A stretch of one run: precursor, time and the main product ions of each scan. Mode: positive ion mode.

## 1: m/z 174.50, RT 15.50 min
73.062; 182
79.052; 206
91.053; 184
102.087; 248
105.069; 198
107.081; 233
117.059; 396
119.081; 225
121.026; 311
135.042; 577
135.089; 224
149.023; 819
152.140; 245
156.075; 305
157.086; 210
158.151; 999
160.107; 188
161.088; 178
162.107; 401
163.040; 222
170.092; 210
171.144; 210

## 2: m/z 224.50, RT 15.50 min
73.064; 246
77.039; 171
91.054; 295
93.070; 254
95.084; 230
129.070; 226
145.102; 193
147.120; 264
149.024; 999
155.072; 166
159.068; 344
163.076; 220
165.056; 333
205.161; 799
207.165; 379
208.164; 262
209.158; 175
214.254; 947
215.118; 190
217.104; 267
220.189; 212
221.185; 166

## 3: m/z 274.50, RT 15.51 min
57.069; 46
71.084; 39
121.028; 32
131.085; 33
144.173; 49
147.114; 36
149.022; 999
150.027; 106
201.045; 45
205.081; 77
256.298; 604
257.301; 165
267.167; 30
270.275; 38

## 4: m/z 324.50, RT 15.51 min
59.050; 304
95.086; 112
98.985; 86
112.895; 157
114.894; 89
115.112; 121
173.152; 234
175.135; 122
199.154; 87
277.218; 241
279.232; 999
280.233; 159
295.228; 300
297.238; 133
307.249; 691
308.247; 143
309.137; 94
312.327; 527
313.327; 86
314.343; 272
315.343; 83
317.119; 105

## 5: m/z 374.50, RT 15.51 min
85.028; 129
149.023; 237
209.127; 291
268.262; 441
275.174; 211
292.203; 314
293.184; 447
302.185; 621
303.191; 120
309.255; 396
337.248; 131
351.194; 347
353.209; 999
354.212; 309
355.073; 167
355.261; 254
356.265; 133
358.294; 674
359.300; 184
367.209; 121
370.295; 154
371.319; 152

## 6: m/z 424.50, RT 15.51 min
193.100; 48
257.073; 121
267.124; 46
309.261; 54
355.265; 63
373.271; 87
376.262; 300
377.261; 98
391.286; 82
392.288; 42
395.302; 53
409.165; 170
409.279; 111
411.281; 66
413.267; 227
414.216; 999
415.220; 324
416.221; 126
417.262; 233
418.272; 45
421.321; 93
422.321; 47

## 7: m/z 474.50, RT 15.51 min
147.066; 234
221.084; 215
287.141; 211
299.138; 393
341.021; 555
342.021; 187
413.263; 188
414.264; 174
429.087; 387
429.300; 999
430.085; 168
430.309; 230
445.121; 578
446.124; 277
451.169; 336
453.190; 263
455.227; 234
462.147; 202
464.285; 225
465.306; 309
467.133; 459
471.296; 183

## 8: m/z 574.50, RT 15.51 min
401.328; 380
551.313; 553
553.245; 458
553.285; 602
555.273; 999
556.140; 337
556.406; 470
557.291; 385
559.312; 593
562.455; 362
564.356; 461
565.341; 584
567.168; 976
567.265; 402
567.335; 451
568.155; 708
568.333; 952
569.201; 867
569.289; 354
571.307; 464
572.214; 342
572.432; 670

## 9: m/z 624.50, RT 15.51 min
221.084; 140
298.272; 132
299.144; 183
355.068; 521
356.067; 168
357.066; 174
377.305; 181
391.321; 146
413.329; 129
601.316; 213
602.316; 137
608.361; 129
610.184; 999
611.181; 606
612.183; 463
613.179; 174
613.322; 309
615.313; 301
616.464; 426
617.462; 194
621.211; 143
622.402; 137

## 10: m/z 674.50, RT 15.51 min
280.262; 687
298.276; 753
309.187; 303
337.231; 951
341.016; 543
353.205; 731
355.069; 361
429.089; 889
431.081; 306
459.346; 411
639.361; 320
651.376; 733
652.328; 916
654.333; 536
657.348; 999
658.303; 344
659.334; 640
660.380; 391
662.376; 589
663.308; 361
664.159; 477
665.165; 327

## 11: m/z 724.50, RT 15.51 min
184.075; 519
335.227; 369
337.236; 999
351.197; 360
353.212; 651
398.246; 450
409.164; 340
425.133; 387
429.238; 318
701.378; 381
703.572; 344
704.423; 533
704.583; 407
706.411; 330
709.418; 358
713.360; 449
714.348; 385
715.359; 334
716.350; 397
719.361; 693
720.394; 424
722.438; 347

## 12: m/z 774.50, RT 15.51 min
376.263; 140
393.284; 131
398.244; 247
399.234; 132
409.164; 146
414.216; 999
415.225; 239
416.215; 151
467.374; 126
729.310; 501
730.313; 211
751.439; 187
755.432; 128
758.225; 420
759.220; 225
760.212; 189
764.350; 548
765.349; 360
768.505; 200
769.298; 694
770.322; 287
772.501; 129

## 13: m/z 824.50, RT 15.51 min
112.896; 286
413.262; 442
425.142; 258
429.239; 999
430.257; 278
801.396; 758
803.537; 604
804.482; 275
805.371; 341
805.512; 487
806.306; 262
807.438; 288
809.309; 327
814.534; 343
815.341; 262
815.478; 302
817.425; 305
818.462; 290
819.347; 278
819.524; 689
820.439; 822
820.514; 384

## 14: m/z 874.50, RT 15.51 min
120.079; 497
556.258; 564
848.396; 692
853.528; 450
853.784; 448
854.424; 524
855.484; 448
855.854; 795
856.263; 899
856.993; 447
857.422; 724
857.584; 503
858.061; 448
858.355; 497
859.409; 999
860.304; 602
860.438; 647
860.550; 498
861.519; 847
862.462; 651
867.482; 779
869.441; 780

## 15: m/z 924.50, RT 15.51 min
120.077; 758
414.214; 386
416.211; 593
591.294; 408
627.293; 390
636.422; 423
883.666; 349
884.204; 432
893.403; 398
900.774; 351
904.527; 489
907.477; 336
911.877; 368
912.224; 368
914.793; 436
915.461; 999
916.338; 436
916.570; 369
917.379; 373
919.476; 407
921.465; 541
922.481; 338

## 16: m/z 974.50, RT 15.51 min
120.081; 323
288.156; 324
416.216; 968
702.344; 722
902.207; 393
952.811; 367
954.217; 570
954.378; 334
955.447; 334
956.443; 435
958.514; 372
960.170; 574
962.525; 999
963.391; 422
965.492; 339
965.718; 305
966.113; 405
966.403; 321
966.590; 321
968.566; 609
971.436; 357
972.720; 459

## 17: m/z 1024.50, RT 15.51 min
120.080; 457
248.124; 389
288.152; 476
416.216; 999
702.336; 793
956.164; 440
989.608; 488
1007.510; 600
1008.844; 477
1009.445; 516
1010.053; 557
1011.169; 476
1012.143; 393
1013.635; 411
1014.917; 412
1017.312; 412
1017.593; 453
1019.275; 456
1019.506; 605
1020.422; 645
1021.123; 499
1022.312; 394

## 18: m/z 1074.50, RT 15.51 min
288.155; 411
416.214; 770
1049.064; 409
1050.550; 561
1051.228; 468
1051.439; 486
1052.030; 559
1053.587; 489
1054.230; 449
1055.050; 469
1058.113; 639
1058.390; 413
1058.589; 450
1058.743; 523
1060.320; 544
1062.513; 940
1062.706; 639
1064.672; 699
1068.378; 397
1068.590; 999
1069.947; 969
1070.478; 684

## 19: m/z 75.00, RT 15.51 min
53.001; 144
53.038; 98
58.065; 39
58.864; 119
58.889; 101
59.049; 999
60.077; 79
61.034; 299
65.037; 51
67.045; 41
69.044; 313
70.047; 80
72.077; 109

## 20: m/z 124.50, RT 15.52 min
55.054; 144
58.065; 588
59.049; 265
59.073; 186
65.038; 288
67.053; 70
72.080; 190
73.064; 233
77.038; 115
80.049; 100
81.070; 81
91.054; 78
93.059; 68
103.055; 68
107.059; 81
108.078; 124
109.012; 156
114.093; 72
118.086; 999
121.033; 107
121.088; 82
122.097; 87

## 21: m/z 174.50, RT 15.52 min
59.050; 153
67.054; 178
73.064; 267
77.037; 186
81.071; 233
89.062; 195
93.067; 221
105.073; 253
107.049; 286
112.894; 175
114.898; 151
133.066; 305
135.044; 616
135.106; 212
149.021; 999
158.092; 224
158.154; 989
159.074; 238
162.116; 202
163.037; 225
163.123; 202
170.098; 268

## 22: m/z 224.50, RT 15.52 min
77.039; 248
91.056; 208
93.070; 380
95.086; 218
107.084; 209
131.084; 231
133.100; 209
141.000; 233
149.024; 999
155.083; 191
159.064; 192
165.059; 323
175.145; 210
177.061; 204
177.129; 336
183.140; 236
205.160; 897
206.162; 204
214.253; 616
217.107; 241
219.174; 194
222.111; 253

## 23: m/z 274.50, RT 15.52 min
57.070; 45
71.085; 32
121.026; 43
144.173; 37
149.023; 999
150.025; 96
201.051; 36
205.084; 102
256.299; 619
257.302; 147
270.279; 36

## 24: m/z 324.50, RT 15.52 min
59.049; 249
98.984; 120
112.895; 118
115.113; 141
173.153; 259
250.995; 81
277.216; 220
278.221; 78
279.233; 999
280.236; 276
283.181; 75
293.205; 75
295.227; 373
297.241; 161
303.145; 78
307.250; 722
308.250; 158
309.255; 127
310.263; 83
312.325; 424
314.345; 159
317.120; 120

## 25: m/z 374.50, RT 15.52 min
85.027; 149
145.101; 131
149.023; 257
209.130; 180
268.263; 530
275.175; 138
292.199; 351
293.188; 368
302.187; 548
309.255; 360
337.250; 133
351.195; 268
353.209; 999
354.215; 258
355.067; 165
355.213; 155
355.261; 326
356.263; 157
358.296; 825
359.295; 188
370.290; 217
371.322; 171

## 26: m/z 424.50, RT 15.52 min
147.075; 40
193.102; 40
257.073; 250
258.078; 51
309.256; 68
355.264; 110
373.275; 109
376.259; 301
377.263; 88
387.182; 40
391.283; 168
409.162; 145
409.274; 80
410.172; 40
411.278; 90
413.266; 208
414.216; 999
415.218; 306
416.212; 165
417.263; 274
418.264; 61
421.319; 100

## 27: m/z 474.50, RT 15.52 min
147.066; 166
184.073; 172
221.085; 160
287.138; 161
295.105; 160
299.138; 320
341.020; 579
342.019; 225
429.087; 287
429.302; 829
430.091; 170
430.309; 234
445.117; 455
446.122; 272
451.170; 326
453.191; 337
462.151; 219
465.287; 179
467.134; 999
468.142; 217
469.163; 210
471.308; 186

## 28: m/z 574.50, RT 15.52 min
365.310; 434
551.191; 281
553.271; 999
554.280; 364
556.419; 364
557.325; 374
559.309; 598
561.346; 263
562.355; 304
563.263; 253
563.330; 428
564.368; 632
565.262; 326
565.346; 611
566.383; 336
567.159; 970
568.160; 387
568.362; 286
569.194; 665
569.292; 266
569.409; 305
571.303; 410

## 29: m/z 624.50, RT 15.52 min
221.083; 196
281.050; 197
299.138; 188
337.233; 140
355.069; 681
356.074; 208
357.063; 139
359.292; 142
587.336; 129
601.283; 150
601.363; 157
609.343; 129
610.185; 999
611.180; 538
612.179; 314
613.317; 246
614.181; 205
615.324; 288
616.319; 172
616.456; 513
617.472; 197
618.354; 151

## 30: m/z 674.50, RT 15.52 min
280.266; 663
298.277; 899
337.234; 562
353.214; 417
355.075; 481
429.088; 756
443.326; 431
459.346; 340
651.298; 390
651.377; 435
652.323; 999
653.343; 665
657.260; 409
657.364; 829
657.579; 436
658.335; 494
659.311; 351
663.287; 411
663.390; 440
664.161; 671
665.363; 455
670.404; 339

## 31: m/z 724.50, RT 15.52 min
184.072; 687
337.235; 999
353.209; 531
398.238; 445
701.356; 669
701.565; 315
702.377; 471
703.582; 552
705.361; 316
706.343; 460
706.429; 382
708.419; 514
709.523; 356
710.422; 477
712.399; 370
714.334; 371
716.332; 425
716.452; 398
717.367; 343
718.388; 344
719.477; 319
722.437; 597

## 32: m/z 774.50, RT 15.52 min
376.259; 120
398.246; 233
414.212; 875
415.212; 120
729.323; 339
730.316; 297
751.419; 155
752.570; 131
755.401; 212
758.218; 345
759.226; 256
760.224; 274
761.454; 113
763.394; 276
764.346; 590
765.342; 205
765.393; 176
766.382; 195
766.481; 138
768.486; 215
769.304; 999
770.302; 320

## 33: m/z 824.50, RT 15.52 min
413.264; 480
414.216; 208
414.268; 243
425.140; 269
429.235; 999
430.243; 301
801.378; 257
803.543; 477
804.461; 229
805.544; 328
809.381; 261
810.386; 250
811.437; 300
812.545; 299
813.518; 231
815.386; 270
817.379; 300
819.488; 301
820.448; 272
820.516; 282
821.436; 281
822.513; 230

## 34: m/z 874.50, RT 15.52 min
577.521; 620
616.449; 353
833.392; 412
841.590; 371
851.439; 414
852.115; 999
852.504; 501
853.992; 415
854.429; 418
854.751; 374
855.681; 418
856.602; 377
857.065; 374
857.718; 374
859.315; 503
860.551; 502
861.401; 334
865.432; 543
866.250; 585
866.448; 376
871.510; 377
872.510; 336

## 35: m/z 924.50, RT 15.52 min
120.082; 458
416.220; 631
678.397; 471
692.380; 460
708.361; 500
742.353; 472
902.610; 561
904.533; 525
905.514; 441
907.332; 424
907.952; 547
909.246; 627
909.520; 769
910.264; 608
911.222; 425
913.165; 667
913.471; 426
916.360; 567
917.381; 444
919.899; 428
921.547; 999
921.999; 509

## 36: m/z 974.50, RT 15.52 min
416.215; 999
417.212; 522
472.577; 463
569.200; 525
702.344; 474
955.582; 931
956.126; 552
956.211; 550
956.605; 593
957.517; 635
958.171; 535
960.124; 509
961.567; 577
964.612; 512
964.934; 468
966.220; 468
966.533; 450
966.757; 687
968.614; 556
969.543; 469
971.680; 666
972.746; 514

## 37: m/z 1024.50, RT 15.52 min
120.081; 287
136.075; 310
288.158; 303
416.210; 999
692.410; 344
702.342; 393
703.358; 462
994.038; 354
1003.097; 274
1004.581; 331
1005.372; 304
1008.681; 302
1009.740; 482
1009.994; 495
1010.533; 290
1011.527; 414
1014.643; 275
1018.487; 429
1018.640; 303
1020.195; 277
1021.480; 442
1022.598; 276

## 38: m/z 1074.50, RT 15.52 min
120.078; 497
288.153; 415
416.215; 999
1051.598; 480
1051.776; 505
1052.005; 505
1054.310; 430
1054.589; 431
1055.060; 574
1055.397; 479
1055.622; 574
1055.912; 507
1058.705; 482
1060.303; 770
1062.897; 432
1063.535; 480
1064.152; 432
1069.400; 581
1071.474; 433
1072.284; 679

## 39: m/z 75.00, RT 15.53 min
50.015; 38
53.002; 88
53.038; 70
56.049; 64
58.064; 46
58.865; 42
59.048; 999
60.051; 71
60.079; 65
61.034; 150
65.037; 39
69.043; 115

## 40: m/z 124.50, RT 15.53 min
55.054; 68
58.064; 699
59.047; 278
59.071; 210
60.052; 71
65.039; 164
66.038; 77
72.078; 145
73.064; 184
77.038; 105
79.053; 71
84.042; 58
91.052; 84
93.062; 58
107.083; 74
108.079; 124
109.008; 87
117.060; 65
118.085; 999
119.088; 88
121.025; 127
122.093; 97

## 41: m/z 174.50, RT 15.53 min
71.047; 168
73.065; 154
81.070; 171
84.959; 205
93.062; 181
102.093; 173
105.072; 146
107.081; 147
112.896; 247
117.063; 184
128.065; 166
129.067; 182
133.066; 246
133.100; 164
135.044; 452
135.117; 181
149.025; 693
158.155; 999
159.156; 143
162.113; 471
163.041; 218
170.101; 185

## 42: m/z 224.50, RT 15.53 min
57.071; 129
73.064; 163
93.068; 227
129.068; 135
133.099; 201
140.997; 149
149.023; 999
155.068; 135
158.030; 149
159.065; 266
165.055; 317
173.082; 190
177.057; 266
177.123; 158
205.158; 816
207.166; 256
209.149; 138
214.251; 931
217.108; 145
219.174; 190
220.182; 234
222.112; 187

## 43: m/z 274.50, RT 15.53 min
57.069; 47
71.084; 32
121.027; 36
121.100; 32
144.174; 48
149.022; 999
150.025; 87
201.049; 42
205.082; 59
256.299; 561
257.301; 132
262.247; 35
266.149; 31
270.286; 31

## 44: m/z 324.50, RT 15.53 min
59.048; 259
81.069; 92
112.894; 90
115.110; 84
173.151; 273
261.222; 93
277.215; 246
278.220; 66
279.231; 999
280.230; 186
295.224; 260
297.244; 151
301.139; 73
306.212; 66
307.246; 642
308.247; 137
311.194; 80
312.324; 402
313.333; 90
314.339; 211
317.107; 95
318.269; 71

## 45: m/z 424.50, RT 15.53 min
257.073; 250
258.079; 48
309.257; 64
355.263; 105
373.269; 164
374.274; 55
376.260; 260
377.260; 69
391.286; 180
392.285; 46
409.166; 141
409.280; 66
410.176; 44
410.283; 51
411.277; 63
413.263; 164
414.216; 999
415.218; 316
416.212; 170
417.263; 220
418.272; 56
421.316; 101

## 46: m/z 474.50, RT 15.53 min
299.138; 321
341.018; 576
342.018; 153
369.127; 151
413.274; 237
429.085; 502
429.190; 207
429.297; 725
430.303; 228
431.090; 229
445.118; 697
446.121; 327
447.120; 163
451.164; 416
453.202; 206
461.204; 162
464.281; 280
465.279; 163
467.136; 999
468.136; 210
468.307; 490
469.311; 228

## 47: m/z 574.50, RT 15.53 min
347.293; 314
363.327; 328
533.143; 317
551.191; 639
551.276; 374
554.274; 335
555.265; 446
557.271; 712
559.301; 509
561.307; 419
563.340; 328
564.242; 409
564.356; 534
565.274; 319
565.359; 594
566.250; 319
566.376; 441
567.158; 885
567.285; 492
568.300; 391
569.192; 999
571.334; 627

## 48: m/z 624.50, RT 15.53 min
221.086; 169
281.055; 134
299.141; 194
355.070; 658
356.072; 260
357.075; 150
377.308; 172
599.449; 170
601.306; 217
602.332; 133
603.302; 159
604.321; 137
610.187; 999
611.181; 693
611.342; 124
612.183; 289
613.179; 175
613.328; 230
615.317; 175
616.465; 457
617.459; 176
620.397; 143

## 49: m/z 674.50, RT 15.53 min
280.263; 673
298.277; 602
341.016; 390
429.091; 547
430.092; 329
443.325; 378
455.348; 326
459.349; 396
651.277; 376
651.377; 606
652.350; 999
653.321; 918
654.316; 472
654.419; 335
657.359; 486
659.364; 489
661.314; 339
663.416; 598
664.158; 503
664.410; 394
665.401; 394
669.234; 639

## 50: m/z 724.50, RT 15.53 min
184.073; 630
337.235; 999
353.211; 340
701.305; 307
701.380; 533
701.558; 507
702.382; 786
703.376; 535
703.571; 656
705.426; 466
707.426; 362
709.418; 347
710.401; 538
711.351; 320
713.350; 688
715.354; 497
716.314; 351
717.382; 431
719.313; 350
719.390; 405
721.319; 322
722.401; 810

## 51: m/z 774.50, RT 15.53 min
376.252; 125
398.242; 234
414.214; 569
415.217; 99
416.211; 114
729.309; 429
730.293; 127
753.474; 114
755.375; 134
756.279; 115
758.219; 303
759.377; 130
760.210; 159
760.509; 106
763.399; 218
764.341; 999
765.345; 305
768.456; 111
769.300; 811
770.307; 315
770.523; 135
771.305; 126

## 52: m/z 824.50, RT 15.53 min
413.271; 485
414.213; 351
425.137; 456
429.237; 999
430.241; 238
547.469; 246
551.471; 228
803.334; 449
803.536; 337
804.534; 249
805.424; 226
806.711; 249
809.452; 351
811.386; 289
812.344; 225
812.509; 251
815.361; 226
815.524; 265
817.458; 327
819.521; 367
820.459; 684
822.466; 241

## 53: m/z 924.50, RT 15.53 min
416.211; 595
694.389; 765
750.332; 742
754.339; 611
902.417; 810
906.237; 553
907.243; 580
908.232; 905
909.277; 993
909.438; 994
910.607; 526
911.445; 527
912.079; 556
912.233; 528
912.504; 998
913.410; 529
914.531; 586
918.456; 646
920.005; 704
921.300; 526
921.504; 736
922.008; 999

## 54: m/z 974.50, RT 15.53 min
120.081; 426
416.215; 999
712.363; 428
900.181; 555
953.113; 442
956.307; 546
957.492; 470
958.137; 518
958.375; 469
959.554; 524
962.177; 471
963.468; 467
963.962; 468
965.517; 472
966.772; 520
967.200; 468
967.479; 704
968.534; 730
968.967; 654
970.271; 600
971.392; 549
972.016; 473

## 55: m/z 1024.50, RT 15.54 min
248.121; 364
416.203; 999
702.339; 449
1003.867; 341
1006.740; 387
1007.514; 420
1007.746; 323
1008.027; 342
1008.193; 342
1008.459; 504
1008.994; 520
1009.618; 358
1010.534; 325
1012.062; 391
1012.983; 504
1014.600; 343
1016.231; 325
1017.620; 552
1019.594; 654
1020.219; 376
1021.504; 358
1022.663; 408

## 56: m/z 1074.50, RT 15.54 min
288.154; 485
416.217; 999
694.373; 422
702.356; 566
740.275; 508
815.434; 557
1044.583; 431
1048.662; 457
1049.804; 489
1051.573; 632
1054.393; 606
1054.752; 577
1055.419; 433
1055.786; 516
1056.586; 607
1056.665; 745
1065.089; 461
1066.551; 519
1070.410; 436

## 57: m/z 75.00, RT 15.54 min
53.003; 151
55.056; 52
56.048; 65
57.056; 57
59.049; 999
60.049; 84
60.080; 81
61.034; 144
69.044; 298
72.084; 46
73.065; 46

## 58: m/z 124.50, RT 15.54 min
55.053; 61
58.064; 639
59.048; 173
59.071; 211
65.039; 133
72.080; 83
73.063; 239
77.036; 127
79.051; 70
82.067; 57
89.058; 59
91.056; 52
93.060; 132
104.069; 67
106.065; 64
108.077; 61
114.089; 58
117.069; 69
118.087; 999
119.089; 95
121.026; 168
122.097; 117

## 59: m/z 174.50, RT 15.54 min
73.065; 152
77.038; 203
81.068; 137
89.061; 138
93.060; 146
103.052; 143
105.067; 188
107.047; 163
114.961; 152
117.062; 159
133.067; 272
135.046; 317
135.103; 152
149.024; 676
156.080; 177
158.154; 999
159.070; 158
160.095; 152
162.113; 253
163.112; 295
170.098; 212
171.151; 261

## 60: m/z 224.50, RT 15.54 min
55.054; 218
67.054; 210
69.068; 208
73.064; 204
77.037; 374
79.054; 204
91.051; 326
93.067; 378
95.083; 259
121.064; 270
123.081; 223
129.071; 207
141.000; 251
149.022; 863
159.066; 335
165.053; 227
167.080; 208
205.156; 999
214.091; 216
214.252; 671
217.107; 202
220.180; 270

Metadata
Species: Homo sapiens
Instrument: TripleTOF 5600+
Sample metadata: method: SWATH positive mode; material: serum; clinical group: NASH with hepatocellular carcinoma
Title: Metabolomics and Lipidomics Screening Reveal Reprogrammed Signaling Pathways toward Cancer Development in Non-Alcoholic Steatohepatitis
